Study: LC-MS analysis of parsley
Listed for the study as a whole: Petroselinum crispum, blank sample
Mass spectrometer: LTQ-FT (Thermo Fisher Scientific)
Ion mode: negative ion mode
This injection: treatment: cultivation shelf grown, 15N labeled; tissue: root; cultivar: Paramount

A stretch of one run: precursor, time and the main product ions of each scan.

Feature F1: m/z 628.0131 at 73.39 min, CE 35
mzs = np.array([377.0416])
intensities = np.array([100])

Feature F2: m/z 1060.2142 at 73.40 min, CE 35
mzs = np.array([809.2357])
intensities = np.array([100])

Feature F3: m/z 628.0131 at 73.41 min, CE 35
mzs = np.array([377.0009, 378.1170, 379.1144])
intensities = np.array([31, 44, 100])

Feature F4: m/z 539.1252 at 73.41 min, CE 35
mzs = np.array([367.1733, 381.0006, 421.4795, 431.2065, 459.3820, 461.2424, 467.3091, 485.3859, 493.4404, 495.3507, 503.2800, 505.6600, 519.0289, 521.2989])
intensities = np.array([22, 14, 34, 23, 15, 21, 26, 15, 52, 69, 100, 14, 17, 35])

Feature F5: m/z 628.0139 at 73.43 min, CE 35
mzs = np.array([376.9980])
intensities = np.array([100])

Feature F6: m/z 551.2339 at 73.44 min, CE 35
mzs = np.array([255.0247, 291.2505, 309.2121, 333.1539, 343.4194, 355.2673, 385.3105, 408.9236, 455.3670, 504.7195, 505.3298, 507.4924, 517.2296, 533.4620])
intensities = np.array([30, 67, 100, 22, 34, 15, 42, 18, 13, 46, 35, 41, 23, 48])

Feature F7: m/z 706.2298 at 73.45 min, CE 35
mzs = np.array([454.1698, 455.3811, 669.7756, 670.5264])
intensities = np.array([100, 32, 4, 22])

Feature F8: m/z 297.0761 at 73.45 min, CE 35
mzs = np.array([126.9178, 179.1031, 181.0750, 183.0988, 184.2179, 197.8108, 225.1134, 231.0479, 251.2155, 253.2225, 254.8987, 268.8967, 279.3226, 281.1363])
intensities = np.array([12, 6, 15, 46, 14, 9, 14, 5, 36, 100, 7, 19, 96, 27])

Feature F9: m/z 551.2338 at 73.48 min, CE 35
mzs = np.array([213.0676, 220.0220, 291.1403, 309.2413, 322.9596, 333.1385, 367.3953, 385.3541, 387.3483, 505.4025, 507.3159, 515.3458, 531.0243, 533.2983])
intensities = np.array([17, 31, 29, 93, 26, 26, 18, 100, 18, 43, 56, 40, 22, 90])

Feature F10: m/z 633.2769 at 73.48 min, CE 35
mzs = np.array([257.1160, 275.1145, 345.1750, 357.3239, 381.1307, 382.1752, 549.5276, 572.0206, 587.1294, 589.3796, 600.3647, 615.5160, 617.2469, 618.1312])
intensities = np.array([28, 100, 6, 47, 32, 28, 7, 6, 13, 28, 7, 11, 15, 23])

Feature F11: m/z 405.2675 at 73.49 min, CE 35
mzs = np.array([235.0917, 359.2176, 360.3160, 361.3553, 387.4062])
intensities = np.array([4, 79, 15, 100, 14])

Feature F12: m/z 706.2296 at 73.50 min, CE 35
mzs = np.array([439.3887, 454.2739, 455.4174, 670.3024])
intensities = np.array([4, 100, 24, 29])

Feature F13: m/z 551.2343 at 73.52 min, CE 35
mzs = np.array([199.1741, 257.2310, 291.1369, 309.0922, 357.2820, 385.3321, 455.3383, 501.4662, 504.4150, 505.1845, 507.3791, 517.5192, 533.2842, 542.0059])
intensities = np.array([13, 43, 83, 100, 17, 80, 34, 26, 13, 17, 29, 19, 21, 40])

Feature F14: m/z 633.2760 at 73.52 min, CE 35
mzs = np.array([213.1650, 251.1964, 257.1080, 274.2254, 275.1381, 348.1387, 380.2897, 382.2427, 502.3045, 576.4708, 577.4650, 587.0838, 615.4337, 617.4096])
intensities = np.array([10, 6, 25, 9, 100, 5, 6, 11, 7, 5, 9, 6, 5, 12])

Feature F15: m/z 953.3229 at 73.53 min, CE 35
mzs = np.array([597.5449, 633.4341, 641.3914, 756.1688, 757.2225, 771.4067, 773.3570, 777.4153, 789.4083, 815.3306, 833.2911, 909.3906, 922.3974, 935.1245])
intensities = np.array([26, 16, 39, 29, 100, 10, 49, 42, 18, 39, 52, 21, 12, 39])

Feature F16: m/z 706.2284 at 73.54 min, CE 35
mzs = np.array([454.2072, 455.2891, 646.0621, 670.3598, 699.2158])
intensities = np.array([100, 36, 3, 42, 4])

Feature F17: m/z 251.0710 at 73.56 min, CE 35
mzs = np.array([105.0966, 163.0978, 173.1860, 174.0638, 179.1273, 180.0710, 195.1429, 205.2132, 207.1528, 208.0629, 208.8616, 219.0277, 222.2363, 223.2593])
intensities = np.array([8, 9, 9, 12, 14, 13, 37, 8, 100, 50, 10, 24, 44, 70])

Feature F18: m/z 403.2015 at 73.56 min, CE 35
mzs = np.array([203.2543, 255.2449, 273.2752, 275.2202, 359.2796])
intensities = np.array([4, 3, 3, 3, 100])

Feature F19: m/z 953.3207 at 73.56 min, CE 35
mzs = np.array([581.2030, 597.2411, 658.5696, 679.4956, 756.8039, 757.4511, 771.3431, 777.3274, 789.4257, 815.4324, 833.1584, 865.4976, 909.2221, 935.2606])
intensities = np.array([16, 33, 18, 21, 41, 51, 18, 100, 14, 41, 21, 12, 19, 68])

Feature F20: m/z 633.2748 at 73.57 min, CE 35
mzs = np.array([212.9928, 256.9911, 274.1989, 275.1101, 357.3248, 358.1050, 382.1028, 487.2983, 515.3769, 557.6833, 571.4017, 586.9428, 589.4540, 615.3568])
intensities = np.array([7, 28, 16, 100, 34, 6, 5, 4, 5, 5, 8, 6, 7, 20])

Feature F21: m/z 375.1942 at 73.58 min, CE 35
mzs = np.array([165.0263, 209.1273, 259.2760, 277.1949, 313.3862, 331.3070, 339.2220, 357.3157, 360.2817])
intensities = np.array([9, 16, 31, 29, 3, 21, 3, 100, 3])

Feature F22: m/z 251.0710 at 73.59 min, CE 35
mzs = np.array([148.8845, 174.0045, 177.9214, 182.1178, 192.1237, 206.2123, 207.1098, 208.0354, 209.1224, 218.9731, 222.1695, 223.0318, 224.0514])
intensities = np.array([29, 5, 6, 6, 35, 20, 74, 51, 35, 50, 20, 100, 36])

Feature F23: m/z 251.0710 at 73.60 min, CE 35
mzs = np.array([178.9433, 180.1529, 180.9776, 193.1570, 206.0630, 207.0979, 208.0246, 209.0040, 210.1785, 219.9048, 222.1782, 223.0650, 224.0914, 236.0411])
intensities = np.array([15, 13, 10, 9, 14, 89, 100, 50, 13, 12, 48, 98, 60, 9])

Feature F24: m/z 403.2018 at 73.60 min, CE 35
mzs = np.array([203.1772, 255.2846, 275.3086, 315.2956, 341.2372, 359.2405])
intensities = np.array([3, 4, 3, 4, 3, 100])

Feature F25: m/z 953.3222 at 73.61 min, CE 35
mzs = np.array([623.1937, 640.9716, 651.2807, 757.2422, 771.2940, 773.4457, 777.4269, 789.4588, 801.3384, 814.3016, 815.3647, 909.5074, 934.5252, 935.4882])
intensities = np.array([13, 12, 15, 100, 13, 12, 38, 17, 11, 13, 40, 15, 18, 53])

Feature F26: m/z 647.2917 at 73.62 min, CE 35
mzs = np.array([213.0583, 256.9586, 275.0553, 307.2213, 309.2222, 371.3289, 397.3948, 517.8179, 587.4647, 625.5640, 633.5572])
intensities = np.array([4, 11, 100, 5, 13, 30, 4, 7, 7, 5, 4])

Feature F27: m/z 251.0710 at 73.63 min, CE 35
mzs = np.array([89.0283, 164.8195, 169.0124, 174.1592, 192.0389, 196.0998, 206.8770, 208.1939, 209.2091, 218.9490, 221.1520, 222.0643, 223.1316, 233.1403])
intensities = np.array([9, 9, 9, 12, 44, 5, 75, 46, 29, 100, 19, 5, 80, 14])

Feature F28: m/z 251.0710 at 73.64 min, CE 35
mzs = np.array([148.9076, 180.1208, 181.1374, 194.0680, 195.1174, 205.9683, 207.1098, 208.1497, 209.0638, 222.1202, 223.1350, 224.1577, 233.2051, 236.2137])
intensities = np.array([10, 5, 17, 5, 10, 10, 100, 95, 50, 25, 94, 39, 10, 6])

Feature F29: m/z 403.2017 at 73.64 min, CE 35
mzs = np.array([203.1373, 255.2195, 315.3075, 339.3170, 357.1695, 359.2364])
intensities = np.array([3, 5, 4, 3, 6, 100])

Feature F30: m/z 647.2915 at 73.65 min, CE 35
mzs = np.array([180.9907, 257.0661, 275.1060, 308.9911, 371.3535, 397.1783, 509.1011, 585.6376, 611.2084])
intensities = np.array([3, 22, 100, 12, 27, 9, 3, 3, 7])

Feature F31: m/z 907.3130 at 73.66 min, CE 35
mzs = np.array([516.4127, 535.4568, 575.3853, 630.9642, 681.4617, 683.5528, 695.3158, 699.2960, 711.4277, 713.3607, 731.3264, 847.1738, 877.4203, 889.1724])
intensities = np.array([9, 52, 18, 9, 83, 9, 36, 21, 21, 29, 100, 12, 37, 86])

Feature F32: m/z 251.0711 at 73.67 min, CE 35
mzs = np.array([104.9888, 130.0500, 149.1710, 154.1501, 179.2245, 192.9642, 208.1891, 209.0593, 219.9858, 221.9954, 223.1027, 224.2009, 225.0947, 237.0493])
intensities = np.array([9, 9, 3, 12, 7, 11, 100, 42, 31, 25, 94, 40, 12, 13])

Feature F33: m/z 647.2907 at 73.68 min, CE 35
mzs = np.array([257.0446, 275.1982, 309.1675, 371.3961, 397.2689, 601.2241])
intensities = np.array([17, 100, 17, 11, 7, 5])

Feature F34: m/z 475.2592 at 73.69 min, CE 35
mzs = np.array([277.2622])
intensities = np.array([100])

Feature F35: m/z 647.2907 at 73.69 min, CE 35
mzs = np.array([214.1747, 257.0438, 258.0988, 274.0255, 275.1586, 276.2004, 309.2027, 371.3282, 372.2516, 518.4399, 519.0778, 557.7286, 624.7263, 630.5003])
intensities = np.array([7, 37, 8, 9, 100, 60, 18, 6, 21, 10, 7, 9, 37, 6])

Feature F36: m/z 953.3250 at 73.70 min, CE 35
mzs = np.array([353.1261, 386.4193, 582.7689, 700.5914, 757.5217, 758.3416, 777.3004, 778.3372, 790.0232, 816.2404, 865.7336, 906.4245, 910.3392, 914.4247])
intensities = np.array([15, 18, 17, 36, 92, 100, 35, 70, 22, 59, 20, 18, 24, 16])

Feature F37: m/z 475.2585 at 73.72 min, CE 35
mzs = np.array([277.2655])
intensities = np.array([100])

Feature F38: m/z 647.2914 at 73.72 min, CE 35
mzs = np.array([180.9920, 257.1496, 275.0339, 276.0539, 291.0636, 309.1940, 310.2675, 327.3108, 371.4403, 372.2951, 602.0932, 603.8538, 604.4557, 630.2914])
intensities = np.array([12, 21, 100, 54, 14, 12, 23, 8, 14, 51, 24, 8, 10, 11])

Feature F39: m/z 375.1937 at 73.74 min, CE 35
mzs = np.array([165.0370, 172.9688, 209.0272, 277.2069, 287.2027, 331.1741, 357.2591, 359.3382])
intensities = np.array([7, 4, 14, 16, 51, 29, 100, 4])

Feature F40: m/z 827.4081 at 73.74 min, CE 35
mzs = np.array([749.3939, 783.3854])
intensities = np.array([9, 100])

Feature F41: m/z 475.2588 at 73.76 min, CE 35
mzs = np.array([277.2624])
intensities = np.array([100])

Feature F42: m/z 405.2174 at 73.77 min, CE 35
mzs = np.array([341.3181, 359.3517, 361.2453, 387.1312])
intensities = np.array([13, 100, 7, 8])

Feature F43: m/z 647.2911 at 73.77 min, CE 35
mzs = np.array([241.1578, 257.0487, 275.0590, 276.1521, 371.2925, 372.4041, 559.7010, 570.8995, 577.2682, 601.7680, 604.3625, 612.1072, 617.5736, 620.6591])
intensities = np.array([7, 17, 100, 54, 7, 12, 7, 5, 9, 11, 7, 11, 8, 5])

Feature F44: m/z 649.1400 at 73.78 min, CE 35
mzs = np.array([257.0436, 258.0873, 275.1317, 276.1787, 277.1931, 310.2974, 311.2399, 371.2901, 372.3199, 572.7027, 602.5264, 603.3405, 605.2219, 630.9894])
intensities = np.array([11, 16, 99, 30, 7, 10, 6, 8, 9, 17, 9, 11, 100, 7])

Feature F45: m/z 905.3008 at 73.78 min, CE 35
mzs = np.array([301.0317, 309.1415, 327.4079, 409.1880, 727.4261, 747.4945, 757.5933, 775.0495, 817.1961, 828.6078, 858.2990, 859.1164, 871.8655, 887.0571])
intensities = np.array([20, 21, 20, 72, 63, 56, 25, 34, 23, 36, 29, 28, 24, 100])

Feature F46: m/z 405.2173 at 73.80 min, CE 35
mzs = np.array([341.3716, 359.3149, 361.3296, 387.2339])
intensities = np.array([11, 100, 7, 8])

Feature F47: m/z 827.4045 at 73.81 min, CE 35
mzs = np.array([749.4191, 781.9673, 783.0375, 783.6386, 809.5817])
intensities = np.array([8, 5, 36, 100, 4])

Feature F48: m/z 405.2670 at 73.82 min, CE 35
mzs = np.array([341.3024, 359.2581, 361.3564])
intensities = np.array([10, 100, 9])

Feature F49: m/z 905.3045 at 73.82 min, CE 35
mzs = np.array([409.0748, 531.4423, 544.1218, 545.2592, 603.2539, 775.2192, 789.5115, 796.0760, 808.8264, 809.6078, 821.2939, 881.7708, 887.5821, 888.6367])
intensities = np.array([100, 40, 31, 37, 45, 64, 54, 44, 43, 36, 34, 45, 100, 67])

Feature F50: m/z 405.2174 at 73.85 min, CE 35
mzs = np.array([341.2862, 359.2866, 361.2958, 387.3039])
intensities = np.array([11, 100, 6, 6])

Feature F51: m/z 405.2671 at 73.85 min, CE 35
mzs = np.array([359.3131, 361.2987, 387.4019])
intensities = np.array([100, 7, 14])

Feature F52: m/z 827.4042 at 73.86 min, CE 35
mzs = np.array([749.3975, 783.4157, 809.5451])
intensities = np.array([7, 100, 3])

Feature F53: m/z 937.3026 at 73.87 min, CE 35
mzs = np.array([799.2444, 905.3318])
intensities = np.array([100, 5])

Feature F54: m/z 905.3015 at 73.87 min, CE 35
mzs = np.array([409.1561, 603.1395, 693.1791, 711.0228, 737.7620, 741.0549, 753.5629, 770.5875, 804.6086, 818.1307, 859.2310, 860.6233, 868.2834, 887.6758])
intensities = np.array([100, 65, 36, 36, 37, 29, 23, 35, 40, 65, 34, 97, 28, 33])

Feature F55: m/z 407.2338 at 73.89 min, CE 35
mzs = np.array([193.0147, 261.3272, 271.2770, 287.3279, 303.3460, 310.9955, 313.2068, 319.3417, 331.3420, 343.3171, 361.2787, 363.3612, 375.3726, 389.4471])
intensities = np.array([6, 23, 6, 22, 14, 8, 6, 29, 71, 18, 22, 68, 8, 100])

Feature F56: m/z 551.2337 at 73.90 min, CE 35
mzs = np.array([205.1005, 219.9354, 257.1526, 291.2119, 309.2073, 411.4352, 413.2549, 455.2638, 467.5226, 505.2839, 507.1077, 513.4863, 519.3831, 532.9164])
intensities = np.array([23, 46, 33, 85, 75, 20, 18, 100, 29, 27, 34, 19, 24, 37])

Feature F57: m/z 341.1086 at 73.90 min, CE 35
mzs = np.array([101.0565, 113.0365, 130.9209, 143.0308, 161.0246, 179.0020, 183.1437, 184.0363, 208.1160, 255.0702, 294.9591, 296.8848, 323.3486, 325.2454])
intensities = np.array([7, 17, 7, 26, 16, 92, 6, 13, 11, 5, 12, 17, 100, 33])

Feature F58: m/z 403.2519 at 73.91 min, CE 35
mzs = np.array([191.0999, 273.2413, 275.3138, 341.2922, 357.2218, 359.3452, 367.2523, 385.1883])
intensities = np.array([3, 5, 5, 7, 32, 100, 3, 15])

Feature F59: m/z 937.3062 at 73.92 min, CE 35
mzs = np.array([799.2905, 905.2944])
intensities = np.array([100, 5])

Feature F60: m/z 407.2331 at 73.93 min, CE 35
mzs = np.array([193.0502, 261.2977, 287.3132, 289.3488, 303.2957, 319.3694, 330.3671, 331.2958, 343.2344, 347.3388, 361.2985, 363.3669, 375.3816, 389.4742])
intensities = np.array([11, 17, 36, 8, 14, 37, 9, 100, 10, 8, 14, 78, 7, 59])

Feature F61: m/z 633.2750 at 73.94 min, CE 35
mzs = np.array([181.0048, 213.1877, 257.0562, 275.1304, 357.3103, 588.8564, 590.4539, 602.6529, 615.1500])
intensities = np.array([5, 5, 8, 100, 18, 5, 5, 4, 6])

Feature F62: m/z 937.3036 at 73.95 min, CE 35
mzs = np.array([799.3605])
intensities = np.array([100])

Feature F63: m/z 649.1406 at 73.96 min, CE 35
mzs = np.array([275.0789, 276.2250, 358.1659, 528.3973, 529.3427, 543.3367, 553.6131, 563.4338, 589.3657, 605.3238, 612.9518, 618.3888, 631.3398, 640.0107])
intensities = np.array([23, 15, 8, 8, 9, 12, 8, 11, 13, 100, 7, 14, 24, 8])

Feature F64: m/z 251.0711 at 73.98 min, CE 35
mzs = np.array([116.9220, 129.1055, 167.1312, 181.2039, 183.0062, 193.0329, 206.1427, 207.1322, 208.0605, 209.0471, 221.9654, 223.1036, 224.0260, 233.1743])
intensities = np.array([12, 9, 6, 7, 5, 8, 10, 65, 41, 26, 26, 100, 21, 10])

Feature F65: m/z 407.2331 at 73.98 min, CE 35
mzs = np.array([193.0698, 261.1728, 275.2446, 287.3202, 289.3029, 303.2666, 313.3173, 319.2234, 321.2151, 331.3959, 343.2238, 363.3055, 375.4077, 389.3478])
intensities = np.array([11, 20, 5, 35, 6, 14, 6, 33, 6, 100, 5, 56, 7, 35])

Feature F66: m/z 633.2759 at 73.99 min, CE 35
mzs = np.array([181.0150, 213.0846, 257.1704, 274.3065, 275.1869, 357.2834, 487.5564, 600.7755])
intensities = np.array([11, 4, 14, 8, 100, 42, 3, 4])

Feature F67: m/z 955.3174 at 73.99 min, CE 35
mzs = np.array([683.2546, 803.3588, 817.4464, 937.1902])
intensities = np.array([4, 100, 8, 7])

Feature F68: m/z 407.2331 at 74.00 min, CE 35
mzs = np.array([261.3026, 262.2910, 287.2874, 288.2315, 303.3157, 319.2415, 320.2692, 331.2938, 332.3198, 363.3106, 364.3260, 375.3490, 389.2969, 390.3206])
intensities = np.array([22, 10, 35, 14, 15, 34, 15, 100, 49, 68, 30, 12, 26, 19])

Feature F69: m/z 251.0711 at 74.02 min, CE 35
mzs = np.array([149.0655, 168.9881, 190.9001, 205.2486, 206.1904, 207.0278, 208.0364, 209.2336, 222.0312, 223.2566, 224.0255, 232.0606])
intensities = np.array([10, 4, 8, 5, 22, 100, 45, 16, 69, 27, 22, 6])

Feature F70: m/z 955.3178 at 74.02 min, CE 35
mzs = np.array([803.2703, 937.4707])
intensities = np.array([100, 4])

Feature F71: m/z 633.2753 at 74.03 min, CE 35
mzs = np.array([257.1799, 274.1219, 275.1222, 357.2970, 469.1192, 503.9021, 587.4985, 615.4981])
intensities = np.array([10, 12, 100, 35, 4, 3, 5, 6])

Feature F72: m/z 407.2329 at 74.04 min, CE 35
mzs = np.array([193.0877, 261.3005, 262.2888, 287.2245, 288.2716, 303.2058, 304.2426, 319.2600, 331.3192, 332.3114, 363.2821, 364.3700, 389.3832, 390.4195])
intensities = np.array([17, 22, 16, 30, 19, 14, 13, 34, 100, 78, 60, 56, 16, 23])

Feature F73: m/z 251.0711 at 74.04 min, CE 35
mzs = np.array([105.1242, 167.1009, 167.7978, 169.0783, 179.8318, 181.0082, 205.9587, 208.1380, 223.0699, 224.1128, 234.2979, 235.2400, 249.1302])
intensities = np.array([9, 7, 3, 13, 17, 6, 5, 45, 39, 100, 3, 8, 9])

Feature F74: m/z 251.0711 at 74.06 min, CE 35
mzs = np.array([144.0905, 153.1011, 161.0181, 169.1152, 179.1196, 205.0196, 206.9970, 208.0999, 209.0519, 219.1870, 222.2193, 223.1434, 224.0513, 233.1760])
intensities = np.array([10, 13, 11, 10, 14, 14, 88, 76, 26, 10, 100, 100, 36, 15])

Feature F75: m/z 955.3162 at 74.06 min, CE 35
mzs = np.array([523.0771, 802.7834, 803.4080, 817.2447, 937.2733])
intensities = np.array([3, 10, 100, 3, 3])

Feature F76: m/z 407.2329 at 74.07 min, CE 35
mzs = np.array([193.0914, 261.2504, 262.2917, 287.1903, 288.3157, 303.2250, 319.3185, 320.3925, 331.3210, 332.2859, 363.3132, 364.3466, 389.4175, 390.3480])
intensities = np.array([13, 16, 13, 24, 28, 15, 38, 31, 76, 100, 50, 58, 12, 20])

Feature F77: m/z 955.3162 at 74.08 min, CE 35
mzs = np.array([803.2208, 804.3495, 818.2451, 938.0510])
intensities = np.array([23, 100, 3, 7])

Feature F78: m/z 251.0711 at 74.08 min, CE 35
mzs = np.array([117.9547, 149.0486, 166.9508, 172.9266, 175.1432, 181.8922, 193.9439, 208.0373, 209.0442, 210.0308, 223.1691, 224.1626, 233.9864, 238.1647])
intensities = np.array([21, 5, 18, 14, 9, 11, 12, 91, 76, 78, 100, 80, 22, 7])

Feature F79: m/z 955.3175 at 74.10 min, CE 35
mzs = np.array([803.2719, 804.3687, 938.2552])
intensities = np.array([30, 100, 4])

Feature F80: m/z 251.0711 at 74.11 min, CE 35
mzs = np.array([136.9140, 142.9077, 149.8591, 162.8613, 184.1584, 195.2148, 206.0983, 208.0649, 209.2023, 216.0815, 217.1229, 222.9796, 224.2179, 234.1762])
intensities = np.array([19, 9, 9, 33, 20, 20, 12, 93, 98, 8, 9, 28, 100, 18])

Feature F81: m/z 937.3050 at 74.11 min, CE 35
mzs = np.array([799.3067, 800.3297])
intensities = np.array([51, 100])

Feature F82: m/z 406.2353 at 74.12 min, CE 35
mzs = np.array([260.2766, 261.2512, 303.2932, 311.0327, 318.3712, 319.3762, 330.2704, 344.2807, 360.1017, 361.1781, 362.3573, 374.3592, 387.3924, 388.2763])
intensities = np.array([12, 12, 9, 8, 19, 10, 92, 9, 28, 12, 100, 9, 9, 20])

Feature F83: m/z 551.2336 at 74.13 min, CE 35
mzs = np.array([220.1847, 257.2382, 275.2369, 291.2526, 309.1997, 343.2147, 389.4789, 409.2217, 413.3040, 455.4091, 473.4323, 505.2440, 507.1928, 533.3355])
intensities = np.array([31, 49, 23, 25, 100, 23, 27, 20, 21, 70, 23, 23, 49, 34])

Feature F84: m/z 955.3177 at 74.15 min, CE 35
mzs = np.array([683.8178, 803.3445, 804.3104, 817.6205, 818.4962, 886.7485, 917.8179, 937.8015, 938.6113, 941.3137])
intensities = np.array([4, 52, 100, 4, 6, 5, 3, 4, 9, 4])

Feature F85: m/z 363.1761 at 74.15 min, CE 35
mzs = np.array([145.0429, 173.0422, 267.1187, 273.1636, 275.1601, 285.2287, 289.1275, 303.3668, 317.3249, 319.2726, 329.3292, 331.2381, 344.4055, 345.1023])
intensities = np.array([25, 17, 17, 31, 29, 57, 17, 60, 98, 82, 100, 67, 16, 73])

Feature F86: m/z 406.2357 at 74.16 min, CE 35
mzs = np.array([260.1457, 261.1825, 271.1617, 286.2507, 287.2024, 303.3617, 310.9208, 312.1880, 318.2075, 320.3463, 330.3570, 360.1425, 362.3730, 374.2012])
intensities = np.array([19, 18, 8, 17, 19, 10, 13, 11, 30, 9, 100, 27, 96, 8])

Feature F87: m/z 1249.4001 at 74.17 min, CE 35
mzs = np.array([783.3174, 921.4480, 947.2334, 990.3177, 991.4396, 1041.5549, 1053.2869, 1079.5020, 1083.3861, 1085.4041, 1110.3467, 1111.3558, 1125.3206, 1129.2709])
intensities = np.array([9, 13, 48, 15, 48, 7, 7, 9, 33, 100, 21, 99, 8, 18])

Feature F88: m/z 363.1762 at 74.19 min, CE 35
mzs = np.array([144.9265, 172.9236, 259.2562, 267.1915, 273.3021, 275.2047, 285.2536, 287.2460, 303.3177, 317.2588, 319.2225, 329.3328, 331.2994, 345.0597])
intensities = np.array([30, 15, 16, 14, 37, 25, 35, 13, 18, 64, 71, 100, 49, 44])

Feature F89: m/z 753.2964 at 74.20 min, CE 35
mzs = np.array([241.1319, 259.0543, 329.3126, 415.2549, 441.2672, 449.1639, 459.3258, 475.2906, 493.4003, 511.2764, 600.9174, 735.5490])
intensities = np.array([5, 4, 3, 5, 7, 4, 5, 9, 27, 100, 4, 6])

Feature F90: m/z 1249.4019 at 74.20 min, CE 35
mzs = np.array([783.2724, 921.3136, 947.4857, 973.2450, 990.2638, 991.3162, 1079.4425, 1083.3228, 1085.2811, 1110.4332, 1111.3386, 1125.5942, 1129.4927, 1205.4703])
intensities = np.array([8, 11, 49, 11, 18, 30, 11, 15, 100, 23, 85, 8, 15, 10])

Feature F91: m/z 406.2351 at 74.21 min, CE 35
mzs = np.array([191.9893, 261.2223, 286.2619, 303.2986, 311.0404, 318.3149, 319.3724, 330.2456, 342.2875, 360.3232, 361.7104, 362.4016, 387.3244, 388.3315])
intensities = np.array([7, 14, 15, 8, 11, 18, 28, 100, 8, 22, 13, 47, 11, 10])
